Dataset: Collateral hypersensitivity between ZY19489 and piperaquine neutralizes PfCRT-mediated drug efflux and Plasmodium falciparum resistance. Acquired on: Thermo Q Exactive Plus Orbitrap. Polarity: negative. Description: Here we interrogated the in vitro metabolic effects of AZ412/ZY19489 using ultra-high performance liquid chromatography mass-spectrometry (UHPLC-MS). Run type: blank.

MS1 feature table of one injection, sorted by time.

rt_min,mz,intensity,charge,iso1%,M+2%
19.18,437.339,8.6e4,-,-,-
19.18,362.217,8.0e4,-,-,-
19.18,332.151,6.9e4,-,-,-
19.18,267.135,6.2e4,-,-,-
19.18,252.124,6.0e4,-,-,-
19.18,346.208,5.9e4,-,-,-
19.18,305.049,5.9e4,-,-,-
19.18,339.266,5.5e4,-,-,-
19.18,395.227,5.4e4,-,-,-
19.20,553.386,4.6e5,1,29,-
19.20,524.407,1.2e5,-,-,-
19.20,537.355,7.9e4,-,-,-
19.20,444.295,5.7e4,-,-,-
19.21,416.227,5.2e5,1,18,-
19.21,397.307,2.9e5,1,24,-
19.21,471.260,2.9e5,1,28,-
19.21,372.220,2.9e5,-,-,-
19.21,415.231,2.5e5,-,-,-
19.21,317.200,2.2e5,-,-,-
19.21,621.413,1.7e5,-,-,-
19.21,346.179,1.4e5,-,-,-
19.21,306.171,1.4e5,-,-,-
19.21,370.235,1.3e5,-,-,-
19.21,591.402,1.1e5,-,-,-
19.21,593.418,1.1e5,-,-,-
19.21,592.433,8.7e4,-,-,-
19.21,444.219,7.3e4,-,-,-
19.21,566.418,7.3e4,-,-,-
19.21,251.129,6.9e4,-,-,-
19.21,609.413,6.6e4,-,-,-
19.21,497.360,6.5e4,-,-,-
19.21,575.369,6.3e4,-,-,-
19.21,490.264,6.2e4,-,-,-
19.21,567.402,6.0e4,-,-,-
19.21,443.223,5.5e4,-,-,-
19.21,577.434,5.4e4,-,-,-
19.21,403.231,5.3e4,-,-,-
19.22,415.354,2.0e5,1,27,-
19.22,367.224,1.3e5,-,-,-
19.22,319.197,7.8e4,-,-,-
19.22,417.334,5.6e4,-,-,-
19.24,329.245,4.8e5,1,18,-
19.24,316.169,2.1e5,-,-,-
19.24,444.973,2.0e5,-,-,-
19.24,293.176,1.9e5,-,-,-
19.24,254.213,1.4e5,-,-,-
19.24,283.239,9.7e4,-,-,-
19.24,321.255,7.3e4,-,-,-
19.24,319.203,7.2e4,-,-,-
19.24,290.153,6.8e4,-,-,-
19.24,293.195,5.3e4,-,-,-
19.25,319.216,4.4e5,1,14,34
19.25,434.310,1.5e5,-,-,-
19.25,327.266,1.0e5,-,-,-
19.25,346.235,8.6e4,-,-,-
19.25,433.314,8.2e4,-,-,-
19.25,318.166,6.2e4,-,-,-
19.25,343.188,5.8e4,-,-,-
19.25,461.182,5.5e4,-,-,-
19.26,313.166,1.5e5,-,-,-
19.27,346.260,4.3e5,1,18,-
19.27,252.197,2.7e5,-,-,-
19.27,423.360,1.9e5,1,23,-
19.27,373.312,1.6e5,-,-,-
19.27,418.316,1.5e5,-,-,-
19.27,411.239,1.4e5,-,-,-
19.27,356.281,8.3e4,-,-,-
19.27,417.319,7.8e4,-,-,-
19.27,361.227,7.5e4,-,-,-
19.27,426.323,6.3e4,-,-,-
19.28,364.250,6.2e4,-,-,-
19.29,332.245,4.6e5,1,21,-
19.29,394.294,1.1e5,-,-,-
19.30,281.176,2.9e5,-,-,-
19.30,395.328,2.1e5,-,-,-
19.30,353.209,9.5e4,-,-,-
19.30,363.237,6.6e4,-,-,-
19.30,415.318,4.8e5,1,22,-
19.30,264.137,1.6e5,-,-,-
19.30,323.198,1.1e5,-,-,-
19.30,541.459,1.0e5,-,-,-
19.30,526.459,6.9e4,-,-,-
19.30,341.197,5.8e4,-,-,-
19.30,418.293,5.7e4,-,-,-
19.30,278.140,5.5e4,-,-,-
19.31,380.208,3.9e5,1,19,-
19.31,391.274,2.2e5,1,21,27
19.31,384.312,1.2e5,-,-,-
19.31,470.397,7.1e4,-,-,-
19.31,374.198,6.5e4,-,-,-
19.32,385.235,1.5e5,-,-,-
19.32,359.211,1.3e5,-,-,-
19.32,688.951,1.1e5,-,-,-
19.32,471.344,9.8e4,-,-,-
19.32,493.365,7.9e4,-,-,-
19.32,291.208,7.9e4,-,-,-
19.32,332.182,7.4e4,-,-,-
19.32,382.297,6.5e4,-,-,-
19.32,301.250,5.7e4,-,-,-
19.32,258.190,5.4e4,-,-,-
19.33,353.281,4.4e5,1,23,-
19.33,399.250,3.5e5,1,20,-
19.33,330.185,1.7e5,-,-,-
19.33,537.391,1.2e5,-,-,-
19.33,304.156,1.1e5,-,-,-
19.33,302.190,9.5e4,-,-,-
19.33,388.226,9.1e4,-,-,-
19.33,375.206,8.7e4,-,-,-
19.33,520.376,8.2e4,-,-,-
19.33,284.151,8.0e4,-,-,-
19.33,381.313,7.6e4,-,-,-
19.33,538.386,7.4e4,-,-,-
19.33,337.222,7.0e4,-,-,-
19.33,279.172,6.9e4,-,-,-
19.33,522.355,6.9e4,-,-,-
19.33,649.455,6.7e4,-,-,-
19.33,388.213,6.1e4,-,-,-
19.34,323.234,3.9e5,1,23,-
19.34,394.224,2.7e5,-,-,-
19.34,320.200,1.7e5,-,-,-
19.34,525.391,1.6e5,-,-,-
19.34,509.396,1.3e5,-,-,-
19.34,320.187,1.1e5,-,-,-
19.34,269.140,1.1e5,-,-,-
19.34,521.360,1.0e5,-,-,-
19.34,406.243,8.8e4,-,-,-
19.34,420.276,8.3e4,-,-,-
19.34,355.252,7.2e4,-,-,-
19.34,451.318,6.7e4,-,-,-
19.34,541.386,6.6e4,-,-,-
19.34,566.418,6.5e4,-,-,-
19.34,582.412,6.2e4,-,-,-
19.34,398.234,6.0e4,-,-,-
19.35,336.302,2.3e5,-,-,-
19.35,382.308,1.9e5,-,-,-
19.35,578.417,9.8e4,-,-,-
19.35,275.187,9.4e4,-,-,-
19.35,422.364,8.7e4,-,-,-
19.35,402.250,8.7e4,-,-,-
19.35,265.145,8.0e4,-,-,-
19.35,482.385,7.6e4,-,-,-
19.35,485.360,7.5e4,-,-,-
19.36,288.218,2.8e5,-,-,-
19.36,391.978,2.5e5,-,-,-
19.36,376.234,2.4e5,-,-,-
19.36,316.249,2.2e5,-,-,-
19.36,446.014,1.7e5,-,-,-
19.36,459.033,1.1e5,-,-,-
19.36,435.984,9.9e4,-,-,-
19.36,377.209,6.6e4,-,-,-
19.36,278.143,6.6e4,-,-,-
19.36,567.402,6.0e4,-,-,-
19.37,460.029,5.0e5,-,-,-
19.37,352.190,1.3e5,-,-,-
19.37,393.975,9.6e4,-,-,-
19.37,390.212,9.4e4,-,-,-
19.37,444.053,8.1e4,-,-,-
19.37,303.229,7.4e4,-,-,-
19.37,552.402,7.1e4,-,-,-
19.37,370.187,6.6e4,-,-,-
19.37,539.407,6.6e4,-,-,-
19.38,362.217,2.4e5,-,-,-
19.38,351.229,2.1e5,-,-,-
19.38,334.180,2.0e5,-,-,-
19.38,361.220,1.3e5,-,-,-
19.38,424.355,9.6e4,-,-,-
19.38,591.402,8.9e4,-,-,-
19.38,593.418,8.6e4,-,-,-
19.38,499.412,8.0e4,-,-,-
19.38,577.386,7.8e4,-,-,-
19.38,358.199,6.9e4,-,-,-
19.38,283.192,6.8e4,-,-,-
19.39,339.302,5.0e5,1,24,-
19.39,311.975,4.2e5,-,-,-
19.39,331.180,4.2e5,-,-,-
19.39,314.234,4.2e5,1,19,-
19.39,279.208,3.6e5,-,-,-
19.39,372.240,3.3e5,1,21,-
19.39,401.215,3.0e5,-,-,-
19.39,251.177,2.8e5,-,-,-
19.39,381.240,2.2e5,-,-,-
19.39,285.218,2.2e5,-,-,-
19.39,318.229,1.6e5,-,-,-
19.39,592.396,1.5e5,-,-,-
19.39,337.214,1.5e5,-,-,-
19.39,579.402,1.4e5,-,-,-
19.39,387.243,1.3e5,-,-,-
19.39,333.177,1.3e5,-,-,-
19.39,372.220,1.2e5,-,-,-
19.39,283.203,1.2e5,-,-,-
19.39,593.381,1.1e5,-,-,-
19.39,378.193,1.0e5,-,-,-
19.39,429.207,8.8e4,-,-,-
19.39,348.195,8.5e4,-,-,-
19.39,607.397,7.8e4,-,-,-
19.39,581.418,7.8e4,-,-,-
19.39,333.195,7.4e4,-,-,-
19.39,323.271,7.0e4,-,-,-
19.39,280.228,6.8e4,-,-,-
19.39,609.413,6.4e4,-,-,-
19.39,358.204,6.2e4,-,-,-
19.39,260.045,6.1e4,-,-,-
19.39,594.412,6.1e4,-,-,-
19.39,299.187,5.9e4,-,-,-
19.39,566.454,5.9e4,-,-,-
19.39,269.176,5.6e4,-,-,-
19.40,385.308,4.1e5,1,20,-
19.40,315.193,3.1e5,-,-,-
19.40,346.203,1.5e5,-,-,-
19.40,427.354,1.1e5,-,-,-
19.40,606.412,1.0e5,-,-,-
19.40,331.232,1.0e5,-,-,-
19.40,595.397,9.7e4,-,-,-
19.40,430.203,9.5e4,-,-,-
19.40,412.290,9.3e4,-,-,-
19.40,333.255,8.2e4,-,-,-
19.40,346.179,8.1e4,-,-,-
19.40,473.396,7.7e4,-,-,-
19.40,306.045,7.4e4,-,-,-
19.40,405.240,7.4e4,-,-,-
19.40,349.190,7.0e4,-,-,-
19.40,314.217,7.0e4,-,-,-
19.40,620.428,6.8e4,-,-,-
19.40,352.269,6.5e4,-,-,-
19.40,424.271,6.2e4,-,-,-
19.40,481.401,6.2e4,-,-,-
19.40,396.203,6.2e4,-,-,-
19.40,265.030,6.0e4,-,-,-
19.41,285.171,6.2e4,-,-,-
19.43,372.251,4.3e5,1,19,-
19.43,258.207,2.0e5,-,-,-
19.43,309.171,1.7e5,-,-,-
19.43,356.228,1.1e5,-,-,-
19.43,467.349,9.1e4,-,-,-
19.43,321.255,8.7e4,-,-,-
19.43,283.155,7.2e4,-,-,-
19.44,313.250,3.9e5,1,17,-
19.44,423.323,3.6e5,1,31,-
19.44,457.401,2.4e5,1,29,-
19.44,345.196,1.5e5,-,-,-
19.44,652.600,1.1e5,-,-,-
19.44,645.461,8.7e4,-,-,-
19.44,431.255,7.1e4,-,-,-
19.44,414.287,6.9e4,-,-,-
19.44,409.235,6.5e4,-,-,-
19.44,375.242,6.1e4,-,-,-
19.44,388.213,6.0e4,-,-,-
19.45,349.227,2.3e5,-,-,-
19.45,622.517,1.6e5,-,-,-
19.45,364.261,9.1e4,-,-,-
19.45,395.364,7.8e4,-,-,-
19.45,351.224,7.7e4,-,-,-
19.45,345.219,6.7e4,-,-,-
19.45,394.271,6.3e4,-,-,-
19.45,334.166,6.2e4,-,-,-
19.46,418.316,3.7e5,1,20,-
19.46,311.234,2.5e5,1,21,-
19.46,373.312,2.3e5,-,-,-
19.46,334.203,1.7e5,-,-,-
19.46,394.294,1.5e5,-,-,-
19.46,661.564,9.5e4,-,-,-
19.46,360.259,8.7e4,-,-,-
19.46,337.287,8.6e4,-,-,-
19.46,317.200,7.6e4,-,-,-
19.46,334.185,7.5e4,-,-,-
19.46,463.282,7.1e4,-,-,-
19.46,279.160,6.4e4,-,-,-
19.46,447.250,6.3e4,-,-,-
19.46,255.160,6.0e4,-,-,-
19.46,324.291,5.8e4,-,-,-
19.46,375.206,5.7e4,-,-,-
19.46,414.275,5.5e4,-,-,-
19.47,702.518,3.7e5,1,44,-
19.47,459.270,3.6e5,1,21,-
19.47,411.262,3.5e5,-,-,-
19.47,697.539,2.5e5,1,36,-
19.47,659.476,2.0e5,-,-,-
19.47,458.273,1.8e5,-,-,-
19.47,417.319,1.8e5,-,-,-
19.47,413.339,1.6e5,-,-,-
19.47,482.282,1.3e5,-,-,-
19.47,401.266,1.2e5,-,-,-
19.47,455.386,1.1e5,-,-,-
19.47,319.216,1.1e5,-,-,-
19.47,575.418,1.0e5,-,-,-
19.47,347.211,1.0e5,-,-,-
19.47,310.239,9.2e4,-,-,-
19.47,313.166,9.0e4,-,-,-
19.47,435.250,8.6e4,-,-,-
19.47,456.286,8.4e4,-,-,-
19.47,251.129,8.3e4,-,-,-
19.47,481.285,8.2e4,-,-,-
19.47,438.250,7.5e4,-,-,-
19.47,337.208,7.0e4,-,-,-
19.47,265.145,7.0e4,-,-,-
19.48,400.282,1.0e5,-,-,-
19.49,373.263,3.0e5,1,25,33
19.49,428.313,2.5e5,-,-,-
19.49,636.460,2.1e5,-,-,-
19.49,448.326,1.6e5,-,-,-
19.49,277.145,1.6e5,-,-,-
19.49,268.228,1.6e5,-,-,-
19.49,332.271,1.5e5,-,-,-
19.49,559.376,1.1e5,-,-,-
19.49,423.360,7.3e4,-,-,-
19.49,345.203,7.3e4,-,-,-
19.49,631.481,6.9e4,-,-,-
19.49,539.407,6.8e4,-,-,-
19.49,467.229,6.3e4,-,-,-
19.49,526.386,5.9e4,-,-,-
19.50,315.265,2.8e5,1,22,-
19.50,595.506,2.4e5,1,35,-
19.50,623.439,1.5e5,-,-,-
19.50,404.245,1.3e5,-,-,-
19.50,426.323,1.3e5,-,-,-
19.50,580.396,8.9e4,-,-,-
19.50,447.330,7.6e4,-,-,-
19.50,435.323,6.5e4,-,-,-
19.50,345.154,6.4e4,-,-,-
19.50,582.485,1.6e5,1,33,-
19.50,546.355,8.6e4,-,-,-
19.50,580.433,6.6e4,-,-,-
19.51,329.209,4.1e5,1,16,-
19.51,494.970,4.0e5,-,-,-
19.51,346.239,2.2e5,-,-,-
19.51,509.360,2.1e5,-,-,-
19.51,459.203,1.9e5,-,-,-
19.51,332.183,1.8e5,-,-,-
19.51,322.275,1.3e5,-,-,-
19.51,496.339,1.3e5,-,-,-
19.51,552.402,1.0e5,-,-,-
19.51,396.218,1.0e5,-,-,-
19.51,368.292,1.0e5,-,-,-
19.51,353.197,8.6e4,-,-,-
19.51,726.496,8.5e4,-,-,-
19.51,633.449,7.9e4,-,-,-
19.51,421.235,6.4e4,-,-,-
19.52,316.249,5.2e5,1,18,-
19.52,318.171,3.6e5,1,22,-
19.52,409.271,3.5e5,1,25,-
19.52,293.187,3.1e5,-,-,-
19.52,333.219,2.1e5,-,-,-
19.52,406.224,1.8e5,-,-,-
19.52,738.947,1.1e5,-,-,-
19.52,400.290,1.1e5,-,-,-
19.52,256.228,1.1e5,-,-,-
19.52,368.970,9.4e4,-,-,-
19.52,620.428,8.6e4,-,-,-
19.52,293.224,8.4e4,-,-,-
19.52,481.365,7.3e4,-,-,-
19.52,429.317,6.5e4,-,-,-
19.52,377.208,6.0e4,-,-,-
19.52,441.261,5.8e4,-,-,-
19.52,493.365,5.6e4,-,-,-
19.52,373.243,5.6e4,-,-,-
19.53,389.258,4.5e5,1,19,32
19.53,416.277,1.6e5,-,-,-
19.53,263.213,1.3e5,-,-,-
19.53,391.224,8.7e4,-,-,-
19.53,395.221,7.6e4,-,-,-
19.53,251.165,6.0e4,-,-,-
19.53,271.211,5.9e4,-,-,-
19.53,349.222,5.9e4,-,-,-
19.53,345.219,5.6e4,-,-,-
19.53,376.233,5.4e4,-,-,-
19.53,347.271,5.4e4,-,-,-
19.54,306.208,4.5e5,1,19,-
19.54,302.234,3.2e5,1,16,-
19.54,276.197,1.5e5,-,-,-
19.54,379.224,1.4e5,-,-,-
19.54,499.376,1.2e5,-,-,-
19.54,456.259,1.1e5,-,-,-
19.54,479.386,1.1e5,-,-,-
19.54,486.355,8.5e4,-,-,-
19.54,464.302,7.1e4,-,-,-
19.54,499.412,6.0e4,-,-,-
19.56,322.185,4.4e5,-,-,-
19.56,250.145,3.5e5,-,-,-
19.56,363.230,2.8e5,1,21,-
19.56,382.224,2.1e5,-,-,-
19.56,321.189,2.1e5,-,-,-
19.56,294.219,1.8e5,-,-,-
19.56,283.239,1.6e5,-,-,-
19.56,424.235,1.2e5,-,-,-
19.56,279.172,1.1e5,-,-,-
19.56,420.222,9.3e4,-,-,-
19.56,302.190,8.7e4,-,-,-
19.56,483.381,8.5e4,-,-,-
19.56,298.163,7.0e4,-,-,-
19.56,509.396,6.7e4,-,-,-
19.56,411.323,6.6e4,-,-,-
19.56,388.233,5.8e4,-,-,-
19.57,288.218,4.5e5,1,16,-
19.57,364.213,4.1e5,1,20,-
19.57,395.328,2.7e5,-,-,-
19.57,250.181,1.8e5,-,-,-
19.57,309.171,1.5e5,-,-,-
19.57,346.224,1.5e5,-,-,-
19.57,317.224,1.5e5,-,-,-
19.57,480.344,1.3e5,-,-,-
